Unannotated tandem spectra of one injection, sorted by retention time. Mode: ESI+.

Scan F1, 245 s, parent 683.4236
87.0433:126
89.0581:168
102.0872:160
117.0889:151
133.0847:364
158.0748:151
169.0806:120
177.1169:204
183.0964:157
188.0995:274
201.1465:129
225.1127:126
232.1301:132
235.1497:132
243.1480:157
254.1431:151
313.1708:118
329.9530:134
347.1793:238
351.2139:129
353.2295:126
484.6962:115
569.3161:160
670.3699:132
680.4090:154
680.9229:515
681.4092:999
681.6679:137

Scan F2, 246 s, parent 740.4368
184.0735:999
327.1897:49
720.4147:40
723.4184:45
738.3734:51
738.4322:42
740.4314:601

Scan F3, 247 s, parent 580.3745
87.0446:202
89.0603:807
102.0683:138
117.0903:336
129.0920:158
133.0854:777
146.0918:115
163.1130:128
166.0909:153
168.1042:123
173.1182:213
177.1105:424
190.1204:121
191.1223:117
200.1209:136
209.1264:119
235.1523:239
239.1452:117
247.1789:113
250.1590:136
289.1718:115
463.2660:149
482.2739:166
560.3396:113
569.8663:113
577.3277:999
577.8621:209
578.3364:415

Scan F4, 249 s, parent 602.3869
89.0603:502
115.0733:139
117.0947:171
124.0835:263
133.0867:999
146.0928:186
151.1082:130
152.0595:207
155.1002:142
157.0802:136
171.0948:136
177.1134:236
188.1042:136
191.1263:130
195.0847:145
235.1518:130
242.1608:154
267.1601:145
283.1620:133
284.1020:127
393.2401:157
549.3338:130
591.3635:127
591.8856:165
599.3063:201
599.3452:248
599.8705:363
600.3669:213

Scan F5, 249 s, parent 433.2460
89.0608:145
97.1023:58
99.0826:58
107.0844:64
115.0780:72
116.0763:58
123.0853:60
125.0967:169
133.0856:110
169.1161:53
171.1038:275
172.1023:98
173.1219:59
189.1164:216
191.1318:54
227.1273:445
245.1379:999
246.1398:91
259.1531:64
269.1753:54
347.2262:54
397.2211:243
397.2784:53
415.2318:453
416.2326:72
417.2355:61
431.2487:142
431.3054:99

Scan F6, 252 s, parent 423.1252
84.0504:43
101.0590:55
135.0824:41
139.1121:369
146.1017:51
156.0123:136
175.1462:42
177.0903:44
199.1035:57
199.1514:65
235.1319:44
268.1139:51
272.1100:42
279.1682:41
283.1574:55
285.0196:999
287.0182:301
288.0230:61
331.1838:58
386.2263:54
389.2261:41
392.2123:42
405.2190:66
407.2540:44
407.2753:43
421.2545:321
423.1234:700

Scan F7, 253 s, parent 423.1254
102.0681:124
139.1124:531
156.0125:194
207.1005:66
211.0953:73
213.1146:101
217.1463:63
219.1394:96
222.0870:61
223.1410:70
242.0047:61
249.1371:70
279.1225:61
285.0200:997
286.0282:73
287.0191:489
303.1903:75
331.9615:72
349.6843:61
378.2206:68
391.2063:65
403.2470:65
407.2813:169
408.2454:84
420.9975:63
421.2222:220
421.2551:639
423.1275:999

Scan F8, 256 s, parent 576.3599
89.0606:999
102.0695:577
113.0563:303
115.0795:237
133.0842:742
134.0878:336
149.0923:274
153.1015:257
168.1078:218
173.1147:267
175.1360:307
177.1135:379
181.0930:204
188.0997:376
190.1236:356
205.0920:260
210.1140:260
221.1340:264
265.1573:228
363.2062:228
375.2239:201
379.2039:234
503.3350:234
551.2976:231
573.3282:534
573.8401:244
574.3132:458
574.3664:386

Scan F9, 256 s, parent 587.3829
81.0353:278
89.0586:907
101.0563:543
102.0683:397
115.0736:506
117.0892:397
133.0863:999
155.0976:301
173.1110:296
175.1174:383
177.1128:689
184.0715:219
191.1261:579
205.1452:251
207.0941:196
223.0979:210
227.1279:196
253.1406:196
265.1641:292
437.2374:219
568.3419:338
569.3311:228
584.3385:552
584.6500:201
584.8487:438
584.8715:483
585.3455:762
585.6688:274

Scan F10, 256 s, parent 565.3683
89.0582:214
117.0920:47
131.0718:57
131.1072:49
133.0861:299
153.0948:57
176.1266:64
177.1123:155
195.0950:66
199.1271:52
209.1335:59
221.1356:73
228.1461:48
251.1884:46
257.1658:45
267.1677:53
293.1734:46
328.1647:49
339.1774:52
379.2091:46
407.1934:48
517.3148:59
529.2689:45
547.3614:48
562.3307:126
562.8495:66
563.2315:51
563.3560:999

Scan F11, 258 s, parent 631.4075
89.0585:743
101.0607:272
115.0736:409
117.0903:363
133.0846:999
147.1056:312
155.1068:335
177.1085:528
189.1167:318
191.1293:278
199.1311:278
221.1451:267
232.1339:272
233.1348:272
239.1435:238
246.1499:329
275.1992:238
309.1856:500
317.2142:420
341.2063:301
349.1982:272
378.2306:267
614.1017:250
615.0016:250
617.3719:238
628.3528:761
628.8667:505
629.3458:868

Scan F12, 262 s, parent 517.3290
81.0340:279
89.0602:870
99.0792:500
102.0671:328
115.0798:296
121.0957:263
133.0841:763
143.1048:269
147.0988:252
155.1036:263
163.0759:269
165.1006:322
173.1130:397
177.1137:687
183.1333:322
217.1277:285
231.1579:236
263.1847:231
341.1910:242
379.6965:242
387.2350:296
449.2691:231
492.2686:242
514.6251:999
514.9606:521
515.2227:290
515.2991:628
515.3630:312

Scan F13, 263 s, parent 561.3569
89.0601:887
99.0811:209
101.0602:224
113.0560:191
115.0730:249
117.0889:162
124.0825:249
133.0851:999
135.0855:195
173.1262:177
177.1089:213
191.1297:191
231.1367:169
243.1509:206
302.1831:191
363.2060:213
367.4411:184
401.2148:184
403.2524:166
435.2398:169
449.2963:191
505.3319:227
525.3705:180
536.3036:252
540.2974:195
558.3107:285
559.3212:588
559.3600:335

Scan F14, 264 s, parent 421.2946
95.0875:42
101.0586:73
105.0680:44
119.0865:95
124.0464:70
147.1365:45
163.0711:70
167.1066:58
168.0583:58
171.1098:42
177.1290:73
183.8242:40
187.0951:49
215.0622:55
231.1050:44
245.1432:73
267.1427:58
275.1526:67
283.1651:49
331.2256:41
383.1543:42
401.2387:102
403.2499:66
403.2979:55
406.2168:69
419.2401:859
419.2693:632
421.2921:999

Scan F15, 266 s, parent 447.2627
97.0655:148
97.1005:104
121.0986:170
125.0968:233
133.0848:117
153.0957:110
171.1004:151
193.1060:132
199.1120:110
227.1264:444
233.1150:110
241.1430:214
242.1393:107
245.1383:529
249.1030:126
250.1510:107
259.1510:293
273.0293:113
291.1708:129
293.1939:107
411.2298:259
429.2024:117
429.2479:999
430.2455:148
444.7502:107
445.2165:252
445.2577:381
447.2665:747

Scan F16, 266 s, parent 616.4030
89.0603:665
133.0866:999
173.1189:500
177.1111:529
212.9155:519
221.1362:359
225.9306:383
227.1270:388
227.9265:475
245.9403:655
246.9233:568
247.9345:587
248.9183:427
269.9320:505
329.9594:519
331.9534:606
351.9622:684
373.9669:466
393.9698:873
413.9780:403
415.9734:451
455.9783:505
475.9953:684
477.9912:698
540.0011:742
613.3256:912
614.3212:412
614.3684:863

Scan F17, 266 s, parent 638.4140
89.0576:134
101.0614:346
103.0761:146
115.0757:250
117.0915:183
133.0844:784
146.0946:146
147.1029:141
151.0803:121
156.1857:129
167.1076:121
177.1116:205
191.1005:121
213.1409:129
219.1351:136
281.1241:134
319.1896:126
333.2026:171
366.9863:138
419.2039:131
434.2713:193
451.2386:166
599.3625:121
605.3876:158
617.3571:136
635.3755:999
635.8775:242
636.3839:569

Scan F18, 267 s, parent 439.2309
93.0685:47
115.0745:80
125.0951:51
133.0907:42
146.0823:50
165.0910:65
193.1109:54
211.0820:43
214.1454:45
219.1247:67
237.1562:72
239.1254:45
246.1505:108
281.1710:52
288.1637:45
294.1171:182
296.1503:53
312.0614:43
312.1266:85
379.1013:43
422.2267:44
423.1306:112
423.2491:52
425.2733:47
436.2675:154
437.2112:74
437.2598:220
439.2299:999

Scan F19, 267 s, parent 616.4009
115.0746:686
191.1321:400
227.1266:383
227.9233:508
228.9115:449
229.9243:487
245.9369:606
247.9303:317
248.9174:358
267.9411:581
269.9385:512
274.9325:484
285.9514:324
290.9281:352
309.9469:383
329.9583:372
332.9363:331
351.9595:449
373.9658:463
393.9707:390
413.9746:341
477.9887:505
540.0112:999
558.0176:512
583.3270:345
613.3353:442
613.3657:547
614.8706:313

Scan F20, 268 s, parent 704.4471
89.0592:999
115.0764:682
117.0919:455
133.0847:565
153.0871:269
173.1165:324
176.1360:386
184.0719:379
202.1226:269
215.0894:344
245.0616:324
279.1908:255
290.1838:310
338.2117:344
341.2051:296
377.2025:262
421.2076:400
451.2969:276
459.2704:393
534.2982:317
558.6891:269
561.3808:269
608.3665:269
688.4016:269
701.4128:448
701.9418:489
702.3959:592
702.4587:710

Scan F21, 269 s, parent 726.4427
89.0611:110
131.0749:214
133.0842:393
173.1166:130
184.0708:665
191.1267:146
293.1935:162
364.2148:156
374.1984:133
393.2617:114
397.0846:165
405.2552:114
414.2370:169
419.2428:221
443.2056:114
450.2693:126
481.2358:126
520.2752:130
541.2564:120
698.4287:211
707.3950:159
723.4145:509
723.4714:185
723.9205:201
723.9689:393
724.4247:276
724.9404:117
726.4357:999

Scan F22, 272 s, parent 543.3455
80.0532:146
89.0592:503
102.0689:148
115.0734:234
117.0916:992
124.0806:172
125.0987:190
127.0749:262
133.0867:999
153.1090:162
173.1137:287
175.0950:153
175.1342:297
177.1132:623
184.1172:264
209.1388:160
210.1131:169
227.1664:241
239.1594:153
471.3451:234
489.3575:273
505.3599:243
525.3203:220
526.3591:197
540.2888:160
540.6443:153
541.2993:563
541.3865:179

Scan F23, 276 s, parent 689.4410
85.0660:136
87.0456:136
89.0602:209
101.0582:193
115.0780:275
131.0707:177
133.0848:999
173.1166:199
177.1143:285
184.0765:193
184.1198:152
239.1204:155
261.0979:149
333.1913:206
337.7313:149
341.2034:139
351.2160:187
470.0038:149
507.2744:152
655.3578:142
658.8650:136
669.3666:152
686.4140:193
686.9495:341
687.2762:142
687.3575:155
687.4323:234
687.9159:158

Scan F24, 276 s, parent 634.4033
87.0463:149
89.0595:999
101.0606:192
115.0742:638
125.0975:165
133.0868:840
134.0929:198
146.0957:202
147.1001:149
171.0969:179
173.0979:165
173.1183:212
177.1127:298
221.1385:225
227.1286:285
231.1607:155
235.1544:152
261.1508:159
289.1448:159
363.2018:172
387.2341:152
447.2626:172
597.3408:152
630.8752:331
631.3163:268
631.3463:248
631.3964:222
632.3773:232

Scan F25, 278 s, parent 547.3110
89.0616:562
97.0599:170
115.0759:222
124.0781:228
125.0966:202
133.0836:498
147.0837:212
171.1016:292
173.1058:173
177.1153:668
184.0730:199
189.1089:180
227.1244:450
245.1354:424
246.1409:209
279.1565:177
341.2067:331
355.2082:199
359.2039:302
369.2258:347
371.2530:177
387.2420:251
411.2699:173
415.2369:292
511.3179:238
529.2988:466
545.2739:315
545.3360:999

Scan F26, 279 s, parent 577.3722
80.0550:330
87.0453:307
89.0590:957
115.0759:626
131.0838:280
133.0868:938
134.0882:353
168.1075:254
170.1144:273
173.1013:269
173.1170:342
177.1142:742
199.1221:273
202.1199:292
217.1391:250
227.1290:330
247.1344:250
315.1927:292
323.2092:277
335.1944:334
433.2452:269
463.2627:280
493.2903:250
521.3018:392
559.3591:250
574.3614:350
575.3225:999
575.3558:865

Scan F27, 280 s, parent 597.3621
89.0594:487
99.0814:74
103.0723:97
115.0759:139
117.0903:86
125.0971:81
133.0853:398
143.1058:80
173.1109:115
175.0900:95
177.1121:283
205.1420:74
249.1541:74
266.1691:90
283.1724:81
287.6931:78
293.1714:93
319.2180:89
407.2256:97
507.2775:89
539.3013:97
593.9835:90
594.3245:172
594.3617:276
594.8279:150
595.3416:437
595.3938:97
597.3547:999

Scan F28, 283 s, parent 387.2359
83.0466:26
112.0417:40
125.0939:26
127.1124:26
165.0698:33
207.0611:39
208.1020:38
216.0821:29
223.1370:27
246.1311:27
247.0271:28
258.1359:37
296.2576:36
298.2358:37
301.1480:28
329.0500:26
333.2011:29
335.1886:53
355.1950:35
360.0808:31
367.1874:40
368.2326:29
369.2530:42
371.2745:28
385.1980:38
385.2311:70
385.3007:53
387.2357:999

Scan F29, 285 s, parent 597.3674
75.0413:83
80.0556:88
89.0582:258
97.0635:69
101.0604:67
102.0691:68
117.0920:56
125.0967:91
133.0853:289
134.0929:74
147.1027:59
153.0945:69
173.1142:104
188.1006:66
199.1243:54
210.1180:66
227.1177:59
231.1355:56
243.1285:62
249.1482:56
253.1613:92
301.0912:55
305.1606:76
409.1725:66
594.3544:105
595.2739:63
595.3428:222
597.3596:999

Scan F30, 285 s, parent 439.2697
89.0630:106
97.0612:117
107.0875:134
109.1030:145
116.0631:90
121.0985:145
125.0942:90
133.0880:87
149.1303:85
171.1039:106
179.0758:128
180.1028:142
209.1239:90
224.1024:136
227.1301:292
243.0618:87
289.1054:172
317.1643:87
342.1048:87
363.1881:90
401.2016:96
405.3093:131
405.3491:87
436.2745:134
437.1846:93
437.2569:251
437.2901:207
439.2695:999

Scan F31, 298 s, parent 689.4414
89.0588:772
101.0618:227
115.0744:317
124.0812:202
125.0961:272
133.0869:999
134.0898:163
151.0853:173
173.0934:176
173.1198:359
177.1104:775
191.1284:224
197.1283:243
221.1408:211
223.7748:173
227.1259:247
228.1499:205
261.1493:221
274.1479:176
279.1765:183
307.1605:170
377.2051:195
387.2304:170
544.3392:166
619.4080:211
686.4470:192
687.3309:163
687.4250:275

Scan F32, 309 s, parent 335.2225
81.0617:65
82.0631:28
103.0750:50
121.0951:38
147.1120:34
148.1310:44
173.0952:29
173.1237:49
176.1006:37
177.1644:40
182.1516:43
184.1681:40
192.1136:34
203.1065:40
205.1093:29
207.1417:35
209.0530:37
217.1416:41
255.2040:38
261.0302:28
263.0807:41
294.2350:62
313.1646:29
316.2789:59
333.1567:44
333.1997:169
333.2470:34
335.2182:999

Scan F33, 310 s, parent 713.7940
87.0425:182
89.0596:999
103.0748:125
113.0585:144
115.0747:177
131.0848:128
133.0866:749
147.1028:154
153.0996:142
155.0976:125
173.1158:203
177.1134:319
184.0780:205
187.0954:139
191.1255:184
221.1366:194
227.1296:177
235.1523:151
250.1620:139
251.1636:130
256.1352:139
309.1962:144
567.3368:144
710.4384:340
710.9490:215
711.4217:432
711.9208:307
712.1661:149

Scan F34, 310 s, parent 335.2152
133.0826:42
137.0619:47
149.0961:44
151.0932:83
152.1044:55
156.0921:41
164.0547:37
177.0871:49
179.1055:37
185.0884:49
201.1312:54
204.0876:37
207.0074:37
235.0964:52
238.0831:49
257.0793:37
263.0751:49
264.0709:50
272.1818:46
278.1748:50
289.1568:41
297.1819:39
302.2238:41
315.1968:47
327.1557:50
328.2268:52
333.1962:96
335.2165:999

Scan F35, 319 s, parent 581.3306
80.0557:88
89.0599:118
102.0676:102
115.0747:105
120.0785:66
124.0793:60
133.0870:280
153.1005:76
171.1092:78
177.1127:203
191.1288:103
205.1497:95
235.1543:62
249.1721:66
277.1749:79
393.2244:157
397.2177:73
409.2169:98
421.2233:102
461.2660:72
465.2663:65
543.3069:62
561.3638:69
578.3350:118
578.3849:124
579.0191:68
579.3555:427
581.3256:999

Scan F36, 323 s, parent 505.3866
93.0540:48
97.0638:34
141.0702:40
165.1262:51
167.0958:38
177.1621:40
193.1290:34
203.0873:48
204.1599:42
225.0995:268
226.1032:97
267.1602:34
269.2084:34
282.2661:35
317.1808:39
349.1785:35
350.3159:608
351.3156:71
352.2508:48
453.3391:58
454.3463:39
485.2908:67
486.3287:58
502.2931:47
502.3208:65
502.7664:43
503.3394:396
505.3838:999

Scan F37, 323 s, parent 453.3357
89.0607:207
90.0643:106
101.0598:163
133.0819:128
142.1160:141
159.1073:106
164.1528:128
173.0951:113
174.0985:119
195.1443:103
210.1459:100
227.1679:106
249.1368:150
263.1611:100
265.1605:122
310.0807:141
310.1956:103
310.3118:166
354.2353:122
375.1870:113
404.1677:110
416.3845:110
433.2661:103
433.3543:113
435.3124:153
451.2707:113
451.3364:125
453.3331:999

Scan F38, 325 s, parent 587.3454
87.0448:219
89.0598:427
125.0984:224
133.0839:404
153.0887:196
171.0996:351
177.1148:221
182.1195:191
211.1517:141
227.1272:838
228.1304:245
381.2243:219
387.2353:198
397.2276:286
397.2431:286
398.2282:168
399.2357:999
400.2464:155
415.2313:436
551.3292:224
567.3520:164
569.3329:803
570.3419:173
571.3445:152
584.3188:189
584.4391:256
585.3415:182
585.3757:300

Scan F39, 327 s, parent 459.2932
95.0864:22
99.0418:17
119.0843:30
133.1048:28
135.1266:18
139.1492:15
157.0992:22
159.0998:16
173.1251:15
205.1523:15
220.1864:20
239.1562:15
251.0603:16
261.1426:18
275.1646:19
286.1100:15
289.0727:22
341.1442:19
362.1808:15
392.7350:20
439.2940:23
440.3040:24
448.2862:17
457.2139:18
457.2585:20
457.3152:119
457.3585:38
459.2933:999

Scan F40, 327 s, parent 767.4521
87.0427:49
89.0583:69
115.0713:37
124.0821:41
133.0838:50
171.1027:52
177.1178:32
184.0733:72
189.1174:43
227.1298:39
231.1361:39
331.2107:32
353.2281:42
397.2394:30
437.2172:38
447.2703:31
466.2687:33
511.3312:59
577.3415:61
578.3477:33
579.3510:74
749.4896:35
763.3607:31
763.4283:59
763.5190:47
764.4415:50
765.4338:137
767.4558:999

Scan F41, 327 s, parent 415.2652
125.0924:36
131.1087:26
134.0671:44
139.0636:30
159.1116:23
184.0773:27
184.1427:26
199.1720:30
207.0981:104
221.1918:31
227.1465:23
237.2316:31
265.1301:28
274.2389:23
285.0742:24
307.1586:52
308.1973:28
331.1574:25
338.1016:28
359.1951:24
361.2827:34
364.3361:24
399.2342:25
399.3955:29
413.1945:44
413.2791:31
413.3035:54
415.2668:999

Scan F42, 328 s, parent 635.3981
89.0590:45
97.0640:24
99.0833:25
113.0585:20
115.0737:29
133.0865:64
145.0990:19
147.0960:18
173.1197:25
177.1163:44
179.0977:20
195.1276:31
199.1640:20
200.1764:16
209.1578:27
221.1318:18
227.1235:22
239.1380:18
324.2069:19
325.1752:23
415.2323:20
451.2721:16
463.2508:20
494.3020:18
632.3770:22
632.4523:29
633.3805:67
635.3986:999

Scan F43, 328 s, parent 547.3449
81.0324:19
89.0573:30
117.0887:33
133.0862:24
169.1195:21
192.1089:21
199.1682:40
233.1202:22
235.1282:21
242.1639:27
254.1162:24
291.1882:23
361.2334:34
381.2602:21
383.7079:19
392.2296:19
430.7479:18
431.2397:21
431.2733:28
432.2812:32
509.3222:18
527.2859:19
529.2984:27
544.3361:23
544.3887:20
545.1232:22
545.3455:198
547.3503:999

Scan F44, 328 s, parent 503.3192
127.1062:26
137.1283:28
151.0747:34
167.1042:37
177.1125:36
199.1670:72
203.1809:41
211.0984:33
225.0999:131
233.1204:35
249.1586:34
265.2563:28
279.1630:27
291.1637:26
333.2449:27
342.1948:32
347.1869:33
350.3163:352
351.3174:79
373.2313:33
450.8627:29
453.3448:30
467.3353:27
497.2174:28
500.2547:28
500.3015:60
501.3183:313
503.3218:999

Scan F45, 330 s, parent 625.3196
393.9723:43
475.9932:52
477.9904:40
540.0059:108
558.0163:44
622.0285:999
623.0301:241

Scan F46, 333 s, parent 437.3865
121.0879:24
125.0946:27
127.0692:19
137.0542:27
139.0907:36
140.0896:34
151.0781:25
155.0795:22
157.0966:288
182.0831:19
200.1429:38
206.1544:20
207.1017:19
239.1497:46
251.1850:20
281.1543:19
286.2621:18
320.1469:27
372.6818:23
419.2826:18
419.3180:32
421.2762:21
434.3841:20
435.2196:27
435.2750:94
435.3217:147
435.3701:180
437.3857:999

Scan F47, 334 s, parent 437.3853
109.1070:20
111.0578:19
123.1155:19
129.0852:24
139.0837:24
155.0811:30
157.0977:293
158.1023:22
189.1277:22
191.1064:24
197.1899:22
199.1329:29
200.1390:40
221.1360:24
240.2632:22
241.2731:30
263.2339:22
282.1703:20
284.0908:22
307.3131:20
325.3206:35
377.3094:35
386.2392:22
434.3960:49
435.2695:76
435.3241:103
435.3750:123
437.3851:999

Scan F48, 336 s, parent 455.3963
114.0610:55
145.0293:82
149.1330:98
157.0933:117
168.0924:59
174.1237:95
181.0843:55
184.0798:63
221.0053:51
232.1761:51
265.1577:53
282.2782:320
312.1678:55
313.1786:59
316.1580:58
351.1728:53
410.3401:55
417.2892:59
435.3014:59
437.3198:66
437.3447:67
439.2289:58
453.2256:56
453.2544:71
453.2835:63
453.3176:63
453.3873:88
455.3963:999

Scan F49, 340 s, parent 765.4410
94.0700:70
103.0752:133
111.0834:61
115.0733:70
123.0786:68
129.0896:80
133.0894:159
134.0860:63
137.0954:63
173.1192:86
177.1127:118
179.0382:63
200.1297:60
213.1437:101
227.1304:91
265.1652:61
275.1825:114
437.2133:70
439.2888:61
515.3585:68
553.7608:68
577.3271:151
749.4143:61
762.5292:63
762.6252:63
763.4250:292
763.4999:116
765.4418:999

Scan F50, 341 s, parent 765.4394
89.0601:178
115.0785:79
117.0884:92
133.0923:94
151.0831:98
159.1063:88
177.1102:175
213.1127:103
227.1337:113
327.1773:88
370.2863:81
391.1936:101
398.2192:116
403.2533:126
409.2329:120
415.2359:105
439.2759:124
544.4900:83
589.0317:98
592.8442:103
625.3293:81
745.5137:90
762.4542:141
762.7962:92
762.9923:92
763.4207:334
763.4535:291
765.4383:999

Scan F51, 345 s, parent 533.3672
90.0621:19
94.0777:15
97.1004:21
109.1012:21
119.0784:14
125.0944:21
133.0844:30
165.0846:15
175.1050:13
177.1123:22
213.0395:14
221.1340:14
272.1753:14
336.2246:19
349.2175:14
363.2073:18
373.2294:14
406.2594:16
413.2645:14
447.3055:19
450.2960:17
512.3810:24
513.3834:19
530.3046:17
530.3540:46
531.2570:14
531.3655:198
533.3663:999
